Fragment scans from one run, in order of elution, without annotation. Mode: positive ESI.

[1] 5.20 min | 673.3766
[177.0869 45, 178.0990 6, 207.0997 76, 208.1016 6, 223.0613 4, 225.0951 5, 253.1247 10, 254.1399 9, 283.1484 76, 284.1541 8, 301.1613 7, 315.1822 8, 357.1372 7, 359.2052 100, 360.2073 20, 377.2140 5, 378.2158 5, 417.2609 5, 437.2063 6, 453.5039 4, 638.1995 4, 663.4197 4]

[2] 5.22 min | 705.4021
[177.0885 34, 178.0913 4, 207.0978 66, 208.0989 11, 253.1384 9, 254.1400 2, 283.1498 69, 284.1576 18, 301.1736 3, 359.2014 100, 360.2094 15, 361.0176 2, 377.2090 11, 418.1088 3, 431.3762 3, 520.6781 2, 581.1094 3, 620.8680 2, 673.3820 69, 674.3763 29, 675.3849 7, 703.3798 2]

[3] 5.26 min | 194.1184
[95.0835 37, 113.9382 25, 135.0419 31, 135.0800 35, 136.0684 29, 172.9848 5, 190.9974 28, 194.1201 100]

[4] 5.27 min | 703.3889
[153.9878 10, 177.0856 55, 178.0918 14, 207.1005 100, 253.1412 13, 282.2818 10, 283.1465 55, 291.1707 11, 308.2862 10, 321.0906 9, 331.1434 10, 359.1673 9, 359.2076 58, 377.2104 23, 410.1979 12, 437.0232 9, 495.9004 9, 508.7228 9, 528.6006 10, 640.9914 9, 652.6228 11, 703.3784 14]

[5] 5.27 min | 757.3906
[177.0929 8, 207.0924 7, 208.0806 9, 270.1470 9, 280.1341 9, 291.9675 9, 317.1355 9, 349.1580 6, 400.1987 10, 413.2180 5, 423.2267 6, 558.2454 6, 570.2437 6, 571.5158 11, 590.9413 5, 652.3091 6, 695.3407 13, 697.3796 9, 713.7143 6, 717.9910 8, 725.3655 8, 757.3911 100]

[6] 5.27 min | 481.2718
[164.0777 12, 168.8997 13, 177.0846 14, 207.0984 100, 210.8789 13, 213.8485 15, 223.1264 13, 225.1127 20, 227.0281 17, 237.1180 14, 239.1249 12, 240.1208 12, 283.1460 12, 306.0486 12, 353.1945 22, 369.1488 13, 395.7146 12, 415.2384 12, 433.8682 13, 439.1594 12, 441.1900 14, 479.2251 13]

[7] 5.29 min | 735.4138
[177.0898 94, 189.0425 8, 207.0972 75, 208.0927 12, 208.1305 8, 237.1071 15, 249.1805 8, 283.1514 99, 284.1474 18, 313.1514 9, 329.1858 10, 330.1802 9, 352.8762 9, 359.2024 80, 360.2044 14, 377.2190 10, 389.2110 13, 407.2234 14, 487.9070 10, 509.0676 10, 703.3793 100, 704.3884 15]

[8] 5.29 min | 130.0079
[98.9470 6, 113.9769 18, 116.9848 11, 130.0067 100]

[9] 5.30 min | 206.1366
[166.9602 22, 169.0101 22, 186.9710 14, 206.1384 100]

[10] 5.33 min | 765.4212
[177.0870 63, 207.0990 100, 208.1003 17, 209.0322 18, 210.9948 18, 223.0856 21, 253.1440 46, 256.0042 21, 283.1498 93, 284.1505 17, 315.0179 29, 330.1994 21, 359.1989 34, 389.2101 17, 498.8185 19, 511.1682 17, 703.3871 23, 707.1887 25, 731.7540 17, 733.3946 83, 733.6827 17, 734.4016 29]

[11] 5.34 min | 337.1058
[167.0613 2, 170.9652 7, 172.9533 7, 183.1349 7, 188.9690 8, 258.8614 9, 279.1102 6, 279.1511 9, 281.0938 8, 301.1675 6, 303.2466 8, 313.2056 9, 316.3297 8, 317.8826 4, 335.1776 10, 335.2814 4, 335.3270 6, 337.1071 100]

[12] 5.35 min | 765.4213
[177.0851 19, 177.1516 18, 178.0859 39, 207.0995 46, 253.1381 22, 283.1500 100, 284.1489 29, 302.0536 17, 348.9511 14, 359.2021 95, 378.2126 20, 389.3292 27, 389.9657 15, 404.9235 22, 422.6855 15, 492.4699 19, 695.9795 17, 696.9523 14, 703.3885 34, 704.3964 13, 709.6382 13, 733.3965 48]

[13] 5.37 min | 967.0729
[207.1282 5, 249.0245 5, 321.9268 13, 333.9763 7, 416.2702 4, 433.9350 6, 489.7336 5, 539.8853 4, 565.9678 10, 566.9637 6, 568.5035 5, 678.9847 4, 688.8920 5, 770.9010 5, 789.9649 9, 790.0097 4, 842.2704 4, 922.0094 100, 922.1890 5, 923.0274 22, 923.1403 5, 927.2990 5]

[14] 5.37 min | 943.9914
[165.0888 15, 306.9108 18, 340.8483 15, 341.1843 11, 391.9792 17, 423.2050 11, 430.9164 11, 449.9358 8, 461.4887 8, 503.0012 15, 507.7057 16, 553.3034 9, 565.8185 10, 571.8943 11, 605.6918 10, 627.9246 10, 652.9543 9, 759.9388 13, 767.5126 30, 778.5690 8, 853.0422 8, 943.9919 100]

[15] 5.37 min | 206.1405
[188.1296 20, 206.1393 100]

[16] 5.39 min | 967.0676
[451.9498 3, 453.9374 5, 565.9535 4, 633.3494 4, 649.9934 4, 657.9625 3, 678.0120 5, 681.1643 4, 699.0543 3, 729.8578 3, 765.1702 3, 789.9961 8, 816.0742 3, 822.1993 5, 901.0421 4, 922.0101 100, 923.0040 16, 923.0281 17, 923.9639 3, 929.0323 3, 931.9341 4, 935.6011 3]

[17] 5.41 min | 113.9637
[86.0632 13, 99.9586 24, 113.9641 100]

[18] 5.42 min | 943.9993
[116.9164 38, 335.2221 31, 361.0801 24, 375.0593 26, 475.8618 24, 499.2389 18, 577.6972 24, 591.0947 46, 667.1526 20, 710.5084 24, 718.3974 35, 738.3817 18, 744.3007 25, 745.9016 24, 785.8148 39, 806.7108 24, 862.8814 20, 871.0504 30, 901.6121 21, 908.0706 25, 941.2321 23, 943.9902 100]

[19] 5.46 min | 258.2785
[84.0536 22, 111.1192 14, 117.0937 14, 151.1536 14, 167.0735 11, 191.1092 14, 193.1988 13, 216.0079 16, 239.1660 7, 240.2663 15, 241.2161 10, 241.9470 15, 242.9904 5, 247.1208 9, 258.2769 100]

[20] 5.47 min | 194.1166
[138.9571 10, 151.9411 14, 170.9412 17, 173.1322 16, 178.9601 5, 181.0145 4, 187.0371 14, 194.1154 100]

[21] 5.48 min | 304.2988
[87.0795 9, 97.1076 2, 103.9847 6, 133.9902 2, 153.0065 5, 155.1422 4, 165.0876 4, 189.9452 2, 193.0933 4, 212.2346 6, 268.2336 5, 281.0268 4, 281.0630 1, 282.0132 4, 289.2800 9, 302.1841 2, 304.2970 100]

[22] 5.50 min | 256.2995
[155.0626 12, 195.1334 4, 199.1661 6, 202.1875 9, 211.2129 7, 215.0339 8, 224.1069 11, 236.9405 4, 239.1615 5, 239.2125 7, 256.2975 100]

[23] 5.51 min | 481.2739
[163.0662 18, 163.0869 25, 177.0868 29, 178.0908 18, 207.0986 100, 209.1244 16, 237.1155 15, 238.1058 17, 239.1382 32, 253.1426 31, 269.1328 19, 283.1426 46, 294.8374 20, 301.1662 27, 315.1796 33, 341.2478 18, 343.1613 21, 357.1702 36, 360.2370 19, 395.7171 25, 431.1888 16, 477.2358 15]

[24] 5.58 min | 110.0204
[77.9969 58, 82.9973 32, 87.0040 100, 99.9460 32]

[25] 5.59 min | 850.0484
[186.0803 21, 221.9474 21, 227.9249 25, 245.9376 17, 254.9669 21, 306.8224 26, 322.0011 34, 327.1875 19, 377.0335 38, 442.0459 27, 543.2694 21, 563.9567 33, 647.0207 24, 653.0585 20, 659.1417 17, 676.9769 21, 680.6588 25, 727.0162 42, 808.0062 100, 813.1711 18, 847.7488 26, 850.0450 72]

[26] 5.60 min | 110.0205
[77.9985 55, 83.0499 39, 96.0095 66, 99.0158 54, 110.0192 100]

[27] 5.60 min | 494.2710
[75.0441 31, 152.9978 26, 177.0918 96, 184.1258 22, 207.0962 100, 239.1284 25, 246.1234 30, 262.8695 27, 268.0503 26, 269.1306 25, 283.1465 28, 289.9516 21, 316.8449 21, 330.1946 21, 359.2007 23, 365.1398 18, 392.7728 25, 426.2233 27, 433.2189 22, 446.4098 27, 455.8877 19, 474.2058 23]

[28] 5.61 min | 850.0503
[166.0270 20, 228.1174 10, 228.9059 15, 263.0119 21, 265.0855 17, 391.9265 11, 449.3711 12, 487.0549 12, 512.9946 17, 533.1279 11, 595.3368 9, 676.0031 27, 677.9771 11, 696.0178 11, 702.2211 18, 719.0715 13, 769.9675 11, 807.9509 10, 808.0027 100, 808.0922 11, 809.0013 15, 811.4964 8]

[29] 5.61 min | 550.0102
[115.9609 40, 182.0324 38, 228.1179 38, 238.1022 44, 253.1570 30, 256.1082 56, 256.1516 26, 323.1073 29, 336.7809 34, 354.1165 31, 379.1891 34, 382.8278 41, 386.4690 34, 431.1209 33, 475.1169 27, 526.1687 26, 526.9838 85, 527.0233 41, 527.1153 47, 527.4847 100, 531.3324 28, 539.5048 29]

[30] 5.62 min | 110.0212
[77.9973 32, 87.0039 100, 90.0027 37, 99.0124 36, 110.0237 37]

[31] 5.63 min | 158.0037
[106.9945 57, 112.9544 18, 116.9818 24, 125.0042 22, 130.0494 24, 153.9522 14, 158.0065 100]

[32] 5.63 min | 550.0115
[211.9478 30, 240.0190 26, 271.1283 28, 286.2227 26, 293.2033 23, 333.1730 39, 338.0247 31, 359.3652 35, 383.0623 32, 391.8825 24, 430.3102 21, 433.9340 29, 444.0735 23, 482.1504 35, 486.1962 26, 509.0782 26, 527.0088 41, 527.4926 29, 527.9865 100, 539.5132 31, 539.8857 29, 540.4952 22]

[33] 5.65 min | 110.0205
[87.0007 95, 96.0062 83, 98.9721 62, 110.0208 100]

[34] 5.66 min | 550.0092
[115.9574 31, 116.9615 24, 165.0317 35, 231.0212 22, 234.1819 39, 236.8089 28, 246.9178 24, 253.1321 42, 300.2639 26, 319.1122 37, 326.8521 23, 367.3085 23, 383.1418 25, 457.2317 22, 493.7755 26, 525.9924 25, 526.9868 100, 527.9933 37, 528.4951 35, 539.4859 22, 547.1036 35, 547.3475 25]

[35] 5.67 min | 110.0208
[82.9916 46, 87.0033 100, 98.0006 40, 110.0179 92]

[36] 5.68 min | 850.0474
[156.9842 10, 291.2283 10, 304.1252 9, 311.1250 9, 320.9107 12, 366.9627 11, 406.8437 12, 451.9421 10, 507.7056 10, 511.9792 10, 585.3468 10, 615.7362 11, 648.9459 10, 675.9750 16, 796.0130 10, 804.9503 9, 807.8926 9, 807.9931 100, 808.9928 15, 809.9816 9, 847.2759 10, 850.0435 24]

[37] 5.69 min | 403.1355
[113.9625 83, 193.8995 29, 211.9479 79, 240.1304 30, 257.1246 49, 259.1345 69, 282.1718 29, 286.0999 30, 295.1469 42, 300.1686 54, 331.1082 36, 341.1313 65, 357.1061 66, 362.1111 97, 362.1813 44, 363.1139 63, 364.1150 46, 375.1197 41, 379.1271 34, 380.1170 100, 381.1171 59, 398.1395 51]

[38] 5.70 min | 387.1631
[136.9204 69, 172.9445 21, 173.0077 20, 239.0122 21, 259.1639 22, 272.8315 25, 283.0726 33, 285.2297 23, 305.0797 23, 305.1094 28, 313.2861 19, 323.0850 23, 323.1208 27, 324.1299 34, 327.0875 17, 333.2864 25, 341.1292 100, 346.1495 23, 364.1586 20, 365.1442 28, 368.2884 26, 369.2940 27]

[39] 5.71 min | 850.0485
[239.2352 18, 256.9750 19, 290.9270 21, 311.1208 37, 312.1436 17, 394.7825 20, 458.8993 15, 465.1070 16, 501.2422 20, 505.1740 14, 563.9779 16, 566.1919 14, 577.2357 14, 613.4035 16, 676.9683 19, 703.9290 20, 807.9990 100, 808.9915 21, 809.0599 16, 846.6995 18, 848.2139 17, 850.0466 31]

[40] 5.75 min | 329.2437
[99.0539 12, 109.0995 19, 114.0207 20, 143.0531 13, 173.0995 12, 228.0931 13, 233.0295 11, 244.9975 17, 245.1608 16, 269.2020 11, 282.8831 13, 287.1965 27, 289.0901 18, 293.2480 13, 307.9856 15, 309.1446 13, 309.2557 16, 311.2292 35, 326.8996 11, 327.0789 30, 327.2759 39, 329.2411 100]

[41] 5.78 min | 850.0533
[225.9273 15, 231.9066 11, 245.1702 14, 248.9185 20, 250.9246 17, 311.1424 21, 311.8255 11, 313.1956 16, 389.1237 11, 460.9926 11, 530.8996 14, 565.3331 13, 567.4424 11, 655.9622 14, 675.9853 21, 752.8745 14, 770.9386 23, 781.8384 12, 790.3628 13, 807.9899 100, 810.9968 12, 850.0446 65]

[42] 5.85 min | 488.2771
[113.0336 26, 135.0065 26, 177.0854 92, 207.1011 100, 236.8361 28, 237.1253 23, 239.1013 18, 250.1792 27, 253.1362 22, 266.2591 17, 283.1575 79, 284.1549 19, 315.1810 20, 338.0567 21, 339.9926 26, 350.2698 25, 390.9568 19, 392.9342 18, 418.2282 58, 424.1816 20, 457.4547 28, 473.6968 19]

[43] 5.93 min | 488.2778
[177.0891 100, 178.0872 10, 207.0979 97, 209.1147 15, 221.8315 10, 239.1243 26, 240.0969 10, 253.1416 32, 254.1475 11, 269.1378 28, 283.1505 94, 283.2146 14, 284.1501 16, 285.1667 61, 315.1752 33, 316.1778 10, 329.1955 18, 359.2080 59, 360.2068 10, 364.1971 14, 402.2220 10, 486.2702 10]

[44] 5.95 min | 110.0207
[88.0016 5, 99.0141 42, 110.0226 100]

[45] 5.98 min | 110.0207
[87.0048 23, 97.0057 21, 110.0199 100]

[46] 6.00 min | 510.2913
[177.0888 100, 178.0888 15, 179.1017 4, 207.0986 80, 208.1003 14, 232.9660 4, 237.1104 5, 239.1343 6, 253.1382 11, 254.1436 7, 283.1516 78, 284.1517 14, 302.1545 4, 313.1666 7, 317.1505 4, 329.1888 11, 359.2043 56, 360.2078 7, 364.6767 5, 377.2064 10, 402.7140 4, 460.7191 4]

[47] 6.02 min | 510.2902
[165.0868 3, 177.0894 46, 178.0918 9, 186.1167 3, 207.1006 59, 208.1023 11, 237.1122 7, 253.1415 23, 254.1397 5, 283.1510 100, 284.1579 18, 294.9858 3, 313.1572 3, 315.1771 5, 329.1949 7, 359.1503 4, 359.2007 40, 360.1924 3, 377.2176 7, 378.2051 3, 389.1509 3, 440.2428 5]

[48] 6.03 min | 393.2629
[135.0455 7, 177.0911 12, 184.0718 9, 186.9975 9, 207.1113 9, 219.9267 7, 257.9121 11, 267.1616 9, 267.2649 7, 278.2101 12, 283.1494 20, 311.1041 12, 326.1746 10, 329.1806 11, 353.1707 10, 357.9315 9, 359.1989 10, 360.2549 10, 377.1710 10, 378.3311 9, 391.2701 10, 393.2638 100]

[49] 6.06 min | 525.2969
[134.0998 18, 156.0103 25, 177.0871 100, 178.0987 27, 185.1136 29, 202.9232 22, 207.1012 85, 208.0981 21, 225.1148 34, 249.9788 25, 254.1420 20, 263.9655 17, 283.1512 96, 284.1481 42, 301.1637 19, 326.1564 18, 329.1927 55, 359.2020 74, 377.2187 65, 393.2024 19, 417.7245 18, 501.5035 22]

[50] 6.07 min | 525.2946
[163.0714 10, 177.0900 100, 207.0991 96, 216.8590 7, 223.1316 13, 224.0827 8, 237.1025 30, 238.1164 7, 253.1012 7, 253.1480 12, 283.1486 73, 284.1451 19, 321.0095 8, 322.0532 8, 359.2005 64, 390.9481 8, 399.1781 7, 444.6617 9, 465.1252 12, 487.2430 10, 487.2663 8, 497.0101 8]

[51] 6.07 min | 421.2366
[153.0758 28, 203.0453 48, 229.1271 29, 253.1187 18, 262.1140 28, 262.7795 27, 321.1385 100, 336.2110 8, 359.1984 17, 361.3377 36, 367.0131 19, 403.3271 32]

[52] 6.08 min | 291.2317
[91.0209 11, 123.0049 7, 127.0759 9, 147.0478 18, 240.0161 7, 249.1846 8, 291.2277 100]

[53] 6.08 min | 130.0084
[88.9798 18, 90.5089 12, 116.4837 30, 130.0068 100]

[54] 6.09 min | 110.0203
[79.0155 29, 99.0101 97, 110.0201 100]

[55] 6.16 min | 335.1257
[127.0143 23, 148.0973 24, 153.0495 21, 170.9594 21, 183.0112 26, 200.8676 29, 217.9633 29, 220.0499 26, 244.0086 31, 253.2229 16, 253.2687 24, 254.1538 17, 254.2132 25, 255.0104 17, 271.1630 26, 277.1070 18, 313.2088 30, 320.2738 36, 326.9075 21, 332.2235 16, 333.2395 26, 335.1286 100]

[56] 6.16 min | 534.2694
[184.8344 12, 187.0192 12, 202.9162 6, 222.9878 11, 255.1577 16, 301.1388 13, 301.1625 14, 302.1428 17, 323.1931 8, 327.2676 9, 329.1180 10, 354.1750 10, 356.2288 7, 366.0800 50, 367.0809 17, 368.0844 10, 368.3664 8, 438.9896 9, 459.2484 10, 511.5109 16, 511.8701 11, 534.2692 100]

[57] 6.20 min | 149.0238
[121.0338 11, 130.0065 14, 133.0084 21, 149.0214 100]

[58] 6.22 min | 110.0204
[87.0023 40, 89.5099 26, 98.5116 100, 99.4838 4]

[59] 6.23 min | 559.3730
[91.0564 7, 184.0720 7, 186.0861 6, 198.0927 6, 204.0968 15, 223.0438 6, 232.0949 14, 257.1388 8, 275.1443 6, 286.0451 6, 327.1638 6, 339.0712 6, 371.2780 6, 373.1743 18, 391.1869 13, 401.2916 6, 446.3047 6, 494.8728 6, 514.9995 7, 536.8548 6, 557.4056 6, 559.3737 100]

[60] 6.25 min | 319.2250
[135.1191 12, 169.9825 11, 239.1319 8, 250.9224 16, 257.1183 11, 288.1567 11, 317.2194 9, 319.2230 100]

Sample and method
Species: Homo sapiens
MS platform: maXis
This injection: method: C18 reverse phase, ESI positive, maXis; dentition stage: Mixed; extract: methanol-water (4:1); clinical group: severe dental caries; material: saliva
Title: Children Saliva
Repository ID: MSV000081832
